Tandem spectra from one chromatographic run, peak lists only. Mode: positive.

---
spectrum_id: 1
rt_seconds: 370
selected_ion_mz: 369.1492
mz: [135.116, 136.921, 154.950, 163.111, 172.940, 179.083, 181.052, 190.953, 192.948, 317.157, 344.871, 351.156, 362.208, 367.368]
intensity: [11, 35, 17, 11, 15, 13, 13, 100, 13, 14, 11, 30, 11, 16]

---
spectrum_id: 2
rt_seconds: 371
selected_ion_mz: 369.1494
mz: [138.913, 154.928, 167.108, 172.944, 185.126, 190.952, 208.962, 212.919, 249.996, 271.894, 309.281, 352.898, 367.154, 367.367]
intensity: [17, 37, 20, 62, 18, 100, 49, 21, 16, 17, 18, 16, 21, 35]

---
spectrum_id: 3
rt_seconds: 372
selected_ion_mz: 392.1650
mz: [149.013, 149.129, 156.926, 190.951, 208.968, 227.121, 239.156, 280.904, 291.103, 344.875, 349.176, 369.158, 372.176, 387.172]
intensity: [24, 23, 22, 44, 25, 31, 34, 26, 25, 28, 28, 100, 25, 29]

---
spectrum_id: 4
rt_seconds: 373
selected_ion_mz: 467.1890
mz: [101.062, 108.056, 198.966, 199.006, 200.958, 224.944, 242.959, 254.869, 311.086, 312.104, 348.398, 355.082, 385.295, 386.294]
intensity: [16, 23, 60, 25, 15, 21, 44, 18, 86, 19, 14, 94, 100, 23]

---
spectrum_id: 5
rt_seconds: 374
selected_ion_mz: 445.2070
mz: [188.003, 196.080, 202.960, 207.052, 216.224, 220.971, 221.078, 236.152, 259.089, 315.090, 333.097, 351.189, 427.201, 443.332]
intensity: [7, 13, 100, 8, 8, 85, 9, 9, 9, 22, 62, 9, 7, 7]

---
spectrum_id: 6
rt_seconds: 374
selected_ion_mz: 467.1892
mz: [95.082, 133.083, 177.114, 198.963, 220.099, 227.200, 242.959, 271.876, 274.887, 311.097, 315.345, 325.842, 355.084, 392.225]
intensity: [17, 19, 32, 100, 18, 16, 33, 22, 23, 29, 19, 26, 47, 20]

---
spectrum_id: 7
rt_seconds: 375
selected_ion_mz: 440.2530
mz: [180.980, 181.980, 198.994, 207.056, 284.903, 299.899, 319.058, 328.931, 360.995, 363.140, 379.754, 401.169, 419.185, 422.241]
intensity: [30, 24, 100, 27, 35, 35, 29, 35, 50, 38, 29, 36, 24, 35]

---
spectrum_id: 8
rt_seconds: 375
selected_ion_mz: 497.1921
mz: [161.118, 210.957, 257.104, 272.959, 274.165, 275.115, 290.969, 293.126, 321.120, 323.078, 385.074, 390.471, 494.819, 495.234]
intensity: [15, 27, 15, 24, 17, 52, 17, 100, 27, 26, 16, 16, 18, 18]

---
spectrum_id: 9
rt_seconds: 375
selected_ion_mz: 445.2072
mz: [153.024, 153.122, 202.959, 220.972, 221.987, 235.126, 253.914, 315.083, 316.087, 317.103, 333.097, 334.101, 334.296, 392.687]
intensity: [11, 15, 57, 100, 11, 22, 12, 22, 16, 11, 89, 11, 12, 15]

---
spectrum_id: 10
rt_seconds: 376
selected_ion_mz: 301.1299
mz: [194.903, 199.148, 222.881, 237.222, 245.227, 273.070, 276.175, 283.908, 299.150]
intensity: [100, 55, 75, 48, 55, 40, 42, 60, 84]

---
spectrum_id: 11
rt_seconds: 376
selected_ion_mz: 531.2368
mz: [111.118, 265.157, 393.711, 396.858, 411.320, 416.934, 420.349, 451.360, 465.827, 469.366, 480.484, 489.925, 509.986, 529.379]
intensity: [30, 26, 26, 24, 28, 27, 45, 100, 36, 27, 26, 30, 37, 47]

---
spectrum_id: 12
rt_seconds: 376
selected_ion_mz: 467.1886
mz: [125.096, 151.092, 198.966, 223.103, 242.956, 311.096, 346.888, 355.081, 356.074, 366.401, 392.828, 446.847, 451.368, 464.243]
intensity: [39, 46, 52, 43, 100, 47, 38, 64, 35, 43, 62, 38, 49, 46]

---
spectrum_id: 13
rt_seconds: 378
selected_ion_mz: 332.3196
mz: [91.054, 96.052, 221.016, 240.270, 241.273, 291.895, 313.206, 314.209, 327.672, 330.167, 330.281, 330.339]
intensity: [49, 13, 13, 100, 9, 19, 5, 11, 13, 16, 11, 13]

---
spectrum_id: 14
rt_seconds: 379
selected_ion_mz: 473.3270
mz: [135.063, 140.107, 168.985, 261.187, 264.102, 268.875, 297.159, 326.947, 347.138, 351.194, 375.178, 376.953, 447.858, 471.387]
intensity: [74, 70, 79, 67, 70, 67, 100, 84, 68, 73, 82, 93, 74, 69]

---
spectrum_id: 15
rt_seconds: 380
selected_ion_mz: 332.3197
mz: [91.055, 220.177, 227.197, 240.266, 241.266, 264.878, 264.934, 274.884, 276.332, 276.905, 314.103]
intensity: [54, 27, 24, 100, 16, 23, 10, 11, 12, 16, 18]

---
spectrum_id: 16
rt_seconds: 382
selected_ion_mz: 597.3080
mz: [177.106, 247.085, 265.117, 295.842, 297.055, 315.183, 410.723, 431.248, 517.376, 518.371, 519.368, 548.287, 557.584, 595.373]
intensity: [17, 14, 14, 18, 14, 14, 16, 13, 100, 47, 12, 15, 18, 21]

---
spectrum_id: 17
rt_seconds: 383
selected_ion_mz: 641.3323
mz: [119.051, 161.119, 185.093, 259.144, 354.091, 369.247, 390.217, 473.005, 561.391, 562.398, 563.393, 616.995, 623.429, 639.403]
intensity: [24, 27, 18, 17, 18, 17, 21, 17, 100, 24, 22, 25, 17, 36]

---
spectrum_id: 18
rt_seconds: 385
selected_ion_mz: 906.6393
mz: [121.100, 175.133, 233.170, 259.084, 302.142, 329.120, 369.185, 430.237, 465.306, 657.232, 696.016, 744.410, 853.746, 904.454]
intensity: [51, 100, 52, 45, 41, 41, 61, 65, 45, 40, 42, 47, 49, 46]

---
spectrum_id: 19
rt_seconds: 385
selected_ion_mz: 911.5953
mz: [99.077, 117.091, 181.158, 280.239, 308.178, 329.200, 442.297, 450.224, 511.750, 609.526, 742.030, 796.997, 899.139, 908.699]
intensity: [71, 61, 58, 58, 93, 60, 72, 63, 62, 63, 63, 89, 95, 100]

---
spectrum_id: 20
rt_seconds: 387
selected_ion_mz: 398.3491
mz: [109.099, 161.117, 187.111, 268.129, 275.905, 309.276, 310.288, 312.189, 323.177, 324.340, 339.348, 359.834, 383.261, 396.440]
intensity: [8, 11, 8, 10, 8, 100, 27, 9, 9, 9, 7, 8, 8, 8]

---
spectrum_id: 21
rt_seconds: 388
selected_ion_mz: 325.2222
mz: [99.060, 157.066, 182.990, 203.146, 209.190, 243.037, 276.914, 278.061, 298.883, 308.906, 323.258]
intensity: [84, 97, 81, 49, 73, 31, 84, 64, 60, 70, 100]

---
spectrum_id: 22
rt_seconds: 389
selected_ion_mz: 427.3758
mz: [134.088, 137.103, 142.938, 219.115, 249.137, 267.232, 283.280, 295.171, 305.846, 324.325, 325.327, 330.103, 339.697, 380.238]
intensity: [4, 4, 7, 5, 3, 4, 4, 4, 4, 100, 21, 4, 4, 4]

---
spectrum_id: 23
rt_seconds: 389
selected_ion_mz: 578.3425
mz: [89.058, 173.126, 283.179, 376.208, 395.216, 476.748, 497.039, 502.322, 550.962, 562.370, 566.838, 575.406, 575.889, 576.392]
intensity: [59, 47, 47, 55, 49, 51, 64, 47, 48, 47, 48, 100, 99, 74]

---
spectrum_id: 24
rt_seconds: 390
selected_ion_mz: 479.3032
mz: [89.058, 133.086, 175.094, 177.115, 178.113, 188.102, 254.144, 283.174, 301.283, 333.187, 375.218, 384.736, 439.207, 454.271]
intensity: [90, 100, 22, 35, 22, 36, 26, 54, 25, 23, 25, 21, 21, 44]

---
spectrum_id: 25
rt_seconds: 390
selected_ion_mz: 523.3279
mz: [177.109, 210.114, 233.069, 265.167, 266.844, 321.004, 346.077, 410.744, 476.300, 498.298, 498.786, 507.493, 512.534, 520.323]
intensity: [49, 44, 47, 39, 53, 46, 42, 43, 41, 100, 52, 56, 45, 41]

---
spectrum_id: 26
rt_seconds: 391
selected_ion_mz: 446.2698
mz: [85.099, 89.060, 133.084, 166.091, 177.112, 188.103, 189.049, 377.216, 435.294, 435.797, 443.276, 443.776, 444.284, 444.332]
intensity: [14, 34, 78, 21, 52, 15, 14, 18, 30, 14, 21, 100, 38, 20]

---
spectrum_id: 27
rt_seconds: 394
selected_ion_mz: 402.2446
mz: [89.059, 129.056, 132.090, 253.222, 264.077, 275.152, 283.222, 302.887, 343.083, 378.242, 399.332, 399.752, 400.257, 400.313]
intensity: [68, 42, 46, 68, 43, 53, 50, 77, 42, 51, 62, 100, 50, 59]

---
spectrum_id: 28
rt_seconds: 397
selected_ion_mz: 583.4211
mz: [89.059, 117.091, 133.085, 169.193, 177.110, 213.227, 221.137, 257.248, 301.272, 327.199, 345.298, 371.211, 415.251, 517.373]
intensity: [57, 28, 100, 19, 52, 19, 33, 65, 36, 34, 19, 21, 68, 22]

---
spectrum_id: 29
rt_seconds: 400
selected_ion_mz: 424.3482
mz: [133.085, 177.114, 239.149, 257.246, 407.337, 408.339, 409.341]
intensity: [11, 6, 17, 6, 100, 23, 5]

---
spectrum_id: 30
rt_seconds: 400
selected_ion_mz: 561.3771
mz: [97.063, 101.094, 184.071, 288.191, 325.249, 350.069, 369.032, 379.912, 393.249, 395.332, 505.303, 515.265, 529.339, 559.441]
intensity: [80, 80, 71, 80, 76, 80, 73, 100, 89, 84, 87, 87, 94, 91]

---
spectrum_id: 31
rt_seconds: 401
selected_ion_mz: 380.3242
mz: [133.086, 177.109, 195.122, 346.217, 363.311, 364.315]
intensity: [6, 3, 18, 4, 100, 23]

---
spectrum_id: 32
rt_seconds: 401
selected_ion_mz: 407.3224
mz: [89.058, 133.082, 133.107, 143.081, 177.110, 177.147, 212.116, 213.223, 239.145, 240.152, 251.062, 281.059, 301.300, 389.203]
intensity: [48, 100, 41, 42, 61, 39, 53, 40, 80, 61, 36, 38, 35, 99]

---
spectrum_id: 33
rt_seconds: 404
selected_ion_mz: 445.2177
mz: [93.069, 107.087, 179.069, 226.147, 259.031, 287.138, 315.093, 380.224, 389.172, 390.176, 425.229, 442.380, 443.296, 443.335]
intensity: [17, 15, 17, 16, 31, 18, 48, 14, 47, 14, 18, 12, 18, 100]

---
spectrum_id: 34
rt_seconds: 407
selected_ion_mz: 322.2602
mz: [107.083, 155.141, 155.186, 235.933, 247.112, 249.217, 264.873, 273.171, 300.072, 305.213]
intensity: [17, 68, 30, 68, 16, 36, 59, 100, 89, 61]

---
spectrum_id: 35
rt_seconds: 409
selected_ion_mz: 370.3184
mz: [88.074, 106.085, 191.176, 194.950, 258.054, 270.917, 286.841, 309.282, 310.281, 324.325, 325.325, 341.872, 349.001, 352.313]
intensity: [23, 100, 11, 10, 9, 9, 10, 12, 10, 53, 14, 10, 9, 9]

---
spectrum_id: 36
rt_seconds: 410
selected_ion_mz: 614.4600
mz: [133.087, 177.114, 213.126, 215.162, 221.137, 239.144, 309.281, 371.223, 385.256, 415.253, 416.257, 433.302, 597.470, 598.456]
intensity: [26, 36, 14, 15, 29, 22, 17, 15, 15, 100, 26, 15, 17, 18]

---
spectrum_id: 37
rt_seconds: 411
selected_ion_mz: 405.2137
mz: [101.063, 135.066, 171.032, 265.173, 302.934, 311.185, 325.273, 326.270, 329.183, 357.251, 361.234, 368.797, 385.302, 405.217]
intensity: [7, 10, 8, 11, 6, 6, 100, 23, 5, 10, 12, 6, 6, 5]

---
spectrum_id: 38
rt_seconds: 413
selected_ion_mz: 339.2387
mz: [98.972, 139.146, 169.065, 175.028, 193.122, 195.024, 200.236, 261.218, 281.108, 285.260, 296.290, 317.198, 337.107]
intensity: [61, 30, 87, 60, 100, 53, 49, 55, 62, 71, 36, 58, 49]

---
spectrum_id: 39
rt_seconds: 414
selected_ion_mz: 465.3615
mz: [87.078, 89.056, 119.084, 131.070, 133.085, 177.112, 195.126, 239.149, 268.101, 283.175, 284.178, 285.179, 325.283, 463.298]
intensity: [5, 11, 8, 5, 19, 16, 7, 7, 6, 100, 29, 13, 5, 6]

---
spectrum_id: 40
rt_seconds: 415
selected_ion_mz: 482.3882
mz: [107.083, 133.083, 142.937, 177.113, 179.113, 185.081, 195.126, 239.149, 283.175, 284.179, 400.229, 465.377, 466.377, 479.369]
intensity: [3, 11, 4, 14, 3, 4, 4, 8, 100, 7, 3, 11, 8, 4]

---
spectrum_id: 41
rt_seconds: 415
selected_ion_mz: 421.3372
mz: [89.057, 133.082, 177.113, 182.165, 195.115, 213.219, 215.181, 239.148, 240.159, 257.248, 286.860, 293.067, 301.302, 419.359]
intensity: [9, 21, 9, 4, 5, 4, 4, 100, 9, 11, 4, 4, 5, 4]

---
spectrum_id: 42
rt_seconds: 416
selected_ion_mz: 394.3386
mz: [133.086, 151.095, 161.101, 195.122, 195.163, 196.128, 225.159, 333.124, 377.325, 384.206]
intensity: [11, 10, 3, 100, 4, 16, 4, 3, 21, 3]

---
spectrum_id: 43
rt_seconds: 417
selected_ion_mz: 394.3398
mz: [122.997, 133.086, 195.122, 195.160, 196.125, 209.138, 257.244, 287.142, 291.962, 299.202, 364.215, 377.323, 377.374, 379.292]
intensity: [6, 10, 100, 11, 20, 8, 6, 6, 7, 5, 5, 36, 13, 5]

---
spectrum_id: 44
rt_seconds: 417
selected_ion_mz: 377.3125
mz: [89.060, 109.100, 133.086, 133.104, 151.097, 177.109, 192.129, 195.122, 260.047, 339.129, 359.320, 361.222, 365.231, 375.240]
intensity: [22, 7, 8, 7, 8, 8, 13, 100, 7, 11, 10, 8, 8, 9]

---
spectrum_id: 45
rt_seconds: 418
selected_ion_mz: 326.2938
mz: [107.085, 121.101, 123.117, 138.002, 165.163, 235.203, 247.239, 266.148, 284.096, 285.275, 300.861, 308.917, 309.280, 321.196]
intensity: [35, 24, 22, 34, 26, 26, 34, 38, 25, 36, 23, 34, 100, 56]

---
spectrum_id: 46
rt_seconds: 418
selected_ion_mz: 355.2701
mz: [123.116, 141.088, 149.126, 163.144, 169.117, 173.068, 245.221, 263.241, 304.187, 322.198, 331.298, 337.229, 353.200, 353.255]
intensity: [69, 62, 43, 57, 36, 59, 40, 69, 49, 49, 76, 48, 88, 100]

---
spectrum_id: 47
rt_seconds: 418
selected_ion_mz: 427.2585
mz: [89.058, 95.085, 97.099, 117.092, 123.115, 133.085, 134.083, 143.000, 151.093, 151.130, 338.889, 347.317, 348.317, 359.708]
intensity: [9, 6, 5, 7, 9, 15, 7, 6, 37, 8, 9, 100, 23, 7]

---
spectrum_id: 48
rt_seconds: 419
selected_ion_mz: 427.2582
mz: [89.058, 95.088, 97.099, 107.068, 129.053, 133.084, 151.096, 151.122, 152.099, 309.249, 347.317, 348.317, 349.326, 411.312]
intensity: [10, 4, 4, 7, 4, 18, 40, 4, 5, 4, 100, 30, 7, 5]

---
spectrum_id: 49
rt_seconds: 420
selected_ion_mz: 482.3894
mz: [173.028, 177.110, 271.195, 271.269, 277.200, 284.176, 377.880, 403.281, 410.861, 465.208, 465.375, 466.380, 480.302, 480.397]
intensity: [14, 33, 24, 21, 15, 16, 18, 16, 13, 31, 100, 48, 13, 21]

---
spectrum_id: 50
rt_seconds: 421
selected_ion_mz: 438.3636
mz: [89.060, 123.079, 129.066, 133.090, 177.109, 184.950, 205.960, 214.149, 239.148, 376.928, 399.199, 421.350, 422.357, 436.777]
intensity: [15, 10, 12, 9, 26, 9, 12, 9, 25, 9, 11, 100, 19, 9]

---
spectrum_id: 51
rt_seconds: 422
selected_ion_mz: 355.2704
mz: [121.100, 123.122, 177.005, 208.994, 230.042, 245.225, 246.227, 272.877, 290.924, 298.089, 311.209, 322.124, 353.266]
intensity: [44, 48, 32, 37, 44, 89, 27, 30, 15, 32, 37, 43, 100]

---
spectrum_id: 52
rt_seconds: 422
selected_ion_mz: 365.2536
mz: [116.037, 155.078, 219.018, 229.043, 245.068, 276.342, 303.231, 343.117, 343.720, 363.238, 363.263, 363.308]
intensity: [16, 97, 54, 86, 50, 98, 38, 68, 100, 36, 75, 63]

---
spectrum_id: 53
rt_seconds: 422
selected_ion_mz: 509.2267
mz: [133.083, 175.155, 253.181, 269.180, 289.202, 290.206, 298.222, 333.235, 385.283, 404.214, 404.264, 429.293, 430.286, 507.497]
intensity: [44, 43, 100, 44, 85, 58, 51, 41, 42, 42, 54, 50, 74, 53]

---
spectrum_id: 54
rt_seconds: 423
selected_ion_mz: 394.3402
mz: [119.083, 121.101, 122.114, 123.118, 133.098, 145.106, 335.185, 349.209, 375.289, 377.323, 378.322, 379.007, 379.333, 392.267]
intensity: [35, 48, 35, 24, 42, 43, 58, 37, 17, 100, 35, 17, 16, 29]

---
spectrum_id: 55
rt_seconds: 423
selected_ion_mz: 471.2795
mz: [89.058, 133.085, 283.272, 293.149, 326.797, 369.333, 369.878, 391.342, 392.351, 408.990, 411.230, 447.112, 467.312, 471.279]
intensity: [27, 13, 7, 9, 5, 5, 5, 100, 16, 5, 8, 11, 5, 12]

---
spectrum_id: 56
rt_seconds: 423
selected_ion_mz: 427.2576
mz: [99.080, 153.053, 177.121, 299.154, 319.291, 347.311, 365.262, 367.245, 385.043, 395.727, 397.010, 399.968, 416.973, 425.287]
intensity: [49, 45, 54, 38, 49, 100, 44, 64, 43, 55, 52, 39, 43, 49]

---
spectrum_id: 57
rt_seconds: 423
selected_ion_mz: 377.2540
mz: [187.149, 193.126, 195.122, 215.128, 223.169, 251.153, 290.896, 339.173, 360.238, 366.204, 373.665, 375.223, 375.253, 375.293]
intensity: [22, 26, 100, 24, 24, 28, 23, 28, 18, 19, 10, 14, 20, 16]

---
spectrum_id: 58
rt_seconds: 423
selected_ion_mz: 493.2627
mz: [413.323, 414.328]
intensity: [100, 19]

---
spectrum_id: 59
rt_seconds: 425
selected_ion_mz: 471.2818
mz: [89.059, 133.086, 150.133, 151.097, 177.115, 195.124, 213.041, 305.241, 391.340, 392.343, 393.350, 433.227, 465.160, 469.287]
intensity: [14, 18, 6, 6, 6, 23, 6, 6, 100, 34, 6, 7, 7, 6]

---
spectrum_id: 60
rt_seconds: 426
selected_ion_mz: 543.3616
mz: [81.030, 101.096, 117.091, 175.131, 186.121, 215.142, 233.172, 291.214, 313.198, 331.209, 389.251, 447.291, 505.330, 541.374]
intensity: [37, 22, 43, 61, 19, 31, 54, 21, 22, 41, 100, 96, 43, 26]

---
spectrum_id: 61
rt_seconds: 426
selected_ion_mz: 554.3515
mz: [117.091, 175.130, 233.174, 271.193, 273.184, 313.207, 331.226, 389.258, 429.288, 447.295, 473.308, 523.351, 551.371, 552.362]
intensity: [58, 29, 49, 38, 53, 39, 30, 68, 44, 53, 100, 34, 82, 60]

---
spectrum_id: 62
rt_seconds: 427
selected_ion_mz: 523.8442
mz: [97.100, 116.071, 133.085, 169.207, 197.084, 283.259, 330.198, 333.187, 353.220, 378.221, 486.726, 498.476, 498.800, 521.350]
intensity: [72, 72, 78, 70, 75, 100, 72, 74, 64, 72, 71, 70, 83, 78]

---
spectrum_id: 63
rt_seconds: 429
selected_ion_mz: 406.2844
mz: [140.037, 141.038]
intensity: [100, 4]

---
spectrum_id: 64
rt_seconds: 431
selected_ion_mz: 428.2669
mz: [89.057, 90.063, 127.146, 141.165, 149.134, 162.019, 162.102, 163.021, 164.015, 175.099, 286.283, 324.324, 325.331, 377.230]
intensity: [4, 4, 4, 4, 4, 100, 5, 11, 9, 6, 6, 11, 4, 7]

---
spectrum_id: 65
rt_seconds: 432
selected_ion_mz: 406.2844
mz: [140.037, 141.039]
intensity: [100, 3]

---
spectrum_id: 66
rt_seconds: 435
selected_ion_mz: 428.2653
mz: [85.060, 127.111, 162.018, 162.052, 164.015, 180.032, 324.325, 325.328]
intensity: [4, 4, 100, 4, 9, 4, 6, 4]

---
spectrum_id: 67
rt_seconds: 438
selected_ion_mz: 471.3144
mz: [291.191, 313.187, 315.227, 345.251, 346.997, 357.195, 419.227, 434.775, 436.814, 444.238, 453.017, 468.343, 469.271, 469.311]
intensity: [15, 26, 20, 16, 13, 20, 12, 12, 12, 19, 17, 12, 15, 100]

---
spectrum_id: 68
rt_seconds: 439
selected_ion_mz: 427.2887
mz: [151.147, 162.018, 204.182, 207.143, 258.235, 289.930, 295.155, 325.328, 367.273, 381.319, 394.215, 396.242, 408.293, 409.282]
intensity: [9, 100, 10, 11, 8, 8, 11, 7, 10, 13, 11, 12, 9, 12]

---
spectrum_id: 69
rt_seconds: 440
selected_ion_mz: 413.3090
mz: [109.106, 127.073, 149.950, 175.155, 229.180, 230.840, 281.229, 323.290, 379.317, 391.148, 397.399, 411.215]
intensity: [93, 87, 18, 90, 73, 18, 100, 53, 47, 21, 64, 43]

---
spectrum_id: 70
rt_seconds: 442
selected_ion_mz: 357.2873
mz: [97.105, 107.084, 113.095, 121.099, 138.133, 198.131, 247.239, 265.252, 266.251, 284.273, 332.269, 337.326, 339.287, 355.286]
intensity: [10, 10, 16, 12, 11, 13, 13, 100, 28, 14, 11, 25, 38, 13]

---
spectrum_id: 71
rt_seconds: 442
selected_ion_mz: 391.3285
mz: [89.064, 113.126, 127.145, 133.086, 134.088, 151.102, 177.111, 181.081, 195.122, 285.297, 345.206, 359.286, 389.256, 389.284]
intensity: [16, 10, 10, 15, 8, 7, 17, 7, 100, 8, 10, 6, 7, 7]

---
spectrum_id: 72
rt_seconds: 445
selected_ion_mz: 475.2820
mz: [99.096, 119.086, 215.164, 251.047, 252.048, 307.106, 311.294, 325.112, 355.233, 363.176, 364.174, 404.200, 419.232, 441.394]
intensity: [17, 19, 17, 42, 30, 87, 28, 17, 16, 100, 30, 16, 55, 16]

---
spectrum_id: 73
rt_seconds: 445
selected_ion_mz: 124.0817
mz: [123.091, 124.086]
intensity: [30, 100]

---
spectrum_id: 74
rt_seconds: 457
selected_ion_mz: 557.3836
mz: [199.127, 204.021, 223.061, 235.273, 268.978, 301.209, 311.290, 373.097, 509.373, 525.379, 554.373, 554.469, 554.856, 555.379]
intensity: [25, 34, 41, 25, 24, 78, 41, 30, 23, 29, 30, 54, 39, 100]

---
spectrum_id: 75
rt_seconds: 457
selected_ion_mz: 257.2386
mz: [85.097, 89.057, 101.021, 103.104, 131.106, 140.112, 143.127, 154.126, 178.150, 187.164, 199.163, 217.876, 229.220, 253.897]
intensity: [14, 60, 35, 52, 100, 37, 40, 33, 26, 12, 32, 30, 56, 37]

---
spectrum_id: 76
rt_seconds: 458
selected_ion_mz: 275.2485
mz: [103.074, 184.958, 218.171, 223.012, 255.098, 257.246, 258.165]
intensity: [21, 3, 13, 15, 6, 100, 5]

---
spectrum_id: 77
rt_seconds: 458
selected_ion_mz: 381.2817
mz: [121.060, 127.073, 221.069, 273.030, 282.915, 289.255, 311.298, 312.891, 321.237, 323.294, 332.222, 340.099, 363.195, 379.290]
intensity: [93, 43, 20, 62, 90, 76, 91, 61, 72, 100, 27, 73, 74, 26]

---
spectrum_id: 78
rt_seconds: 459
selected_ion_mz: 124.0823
mz: [88.947, 97.080, 106.010]
intensity: [100, 70, 92]

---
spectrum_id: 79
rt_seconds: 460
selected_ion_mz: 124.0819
mz: [108.363]
intensity: [100]

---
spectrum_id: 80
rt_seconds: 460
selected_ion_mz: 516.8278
mz: [81.030, 99.117, 157.120, 158.127, 225.267, 257.124, 284.852, 311.897, 327.194, 338.841, 357.175, 447.284, 507.501, 514.374]
intensity: [100, 80, 90, 43, 61, 67, 45, 46, 71, 59, 53, 46, 59, 73]

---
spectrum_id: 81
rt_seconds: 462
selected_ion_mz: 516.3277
mz: [89.061, 139.033, 157.122, 255.160, 291.208, 315.838, 366.282, 393.297, 406.258, 483.372, 498.164, 507.351, 513.362, 514.382]
intensity: [63, 75, 91, 62, 63, 76, 69, 73, 57, 70, 74, 63, 100, 99]

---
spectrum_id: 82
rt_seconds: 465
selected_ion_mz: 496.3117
mz: [83.084, 90.066, 133.085, 215.122, 243.119, 311.290, 337.309, 345.264, 352.217, 446.660, 463.245, 477.404, 494.324, 494.353]
intensity: [66, 50, 60, 56, 43, 100, 44, 59, 64, 45, 42, 42, 62, 61]

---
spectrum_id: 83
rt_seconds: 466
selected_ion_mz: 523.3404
mz: [109.020, 189.102, 195.094, 211.099, 252.066, 263.133, 271.276, 315.282, 339.288, 345.903, 441.328, 493.297, 507.424, 521.345]
intensity: [38, 42, 48, 49, 36, 57, 53, 50, 38, 44, 37, 39, 100, 46]

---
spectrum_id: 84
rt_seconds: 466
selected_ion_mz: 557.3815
mz: [195.079, 225.165, 263.147, 284.023, 299.140, 301.066, 310.167, 418.297, 418.406, 444.911, 527.349, 537.358, 554.856, 555.336]
intensity: [75, 79, 76, 76, 66, 78, 60, 84, 75, 75, 76, 69, 100, 64]

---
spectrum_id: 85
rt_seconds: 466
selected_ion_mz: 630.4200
mz: [101.093, 117.090, 118.096, 149.066, 157.122, 273.218, 310.275, 332.213, 371.244, 447.299, 497.240, 505.326, 619.404, 625.231]
intensity: [58, 66, 51, 41, 46, 37, 39, 37, 44, 79, 40, 100, 42, 41]

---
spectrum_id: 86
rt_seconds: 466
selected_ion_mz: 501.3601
mz: [125.098, 161.090, 189.113, 227.127, 245.135, 311.290, 313.272, 331.169, 463.448, 483.361, 484.373, 499.268, 499.318, 499.355]
intensity: [25, 16, 14, 79, 100, 22, 88, 19, 21, 89, 15, 21, 19, 52]

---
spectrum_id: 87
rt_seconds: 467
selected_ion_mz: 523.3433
mz: [227.054, 257.191, 271.260, 283.123, 294.036, 326.314, 337.219, 460.270, 478.377, 485.387, 507.420, 507.473, 508.432, 509.334]
intensity: [42, 65, 44, 47, 50, 40, 47, 47, 40, 48, 98, 52, 100, 38]

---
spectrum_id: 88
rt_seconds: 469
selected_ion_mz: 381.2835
mz: [155.992, 233.069, 258.009, 334.251, 344.810]
intensity: [100, 88, 91, 21, 54]

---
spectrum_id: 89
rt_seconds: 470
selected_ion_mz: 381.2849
mz: [175.148, 186.980, 201.019, 247.067, 260.850, 289.158, 363.418]
intensity: [100, 70, 61, 20, 54, 71, 19]

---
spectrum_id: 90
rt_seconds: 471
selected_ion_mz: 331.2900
mz: [82.955, 85.044, 131.087, 135.085, 145.101, 162.899, 184.983, 271.113, 308.895, 311.873, 312.317, 313.292, 314.293, 315.909]
intensity: [43, 66, 100, 37, 57, 67, 27, 49, 37, 52, 69, 43, 57, 56]

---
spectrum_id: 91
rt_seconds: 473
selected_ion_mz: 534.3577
mz: [99.078, 115.076, 117.090, 137.109, 157.121, 175.131, 215.161, 233.180, 313.198, 371.238, 390.298, 429.278, 531.483, 531.659]
intensity: [32, 42, 95, 26, 100, 67, 43, 27, 32, 25, 29, 50, 37, 24]

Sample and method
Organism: Homo sapiens
Instrument: maXis
Study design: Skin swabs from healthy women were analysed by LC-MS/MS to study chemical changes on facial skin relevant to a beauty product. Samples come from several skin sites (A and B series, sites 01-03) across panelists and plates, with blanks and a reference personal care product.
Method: C18 reverse phase, ESI positive, maXis
Extract: ethanol-water 1:1
Clinical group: healthy
Material: facial skin swab
Title: Shiseido skin samples
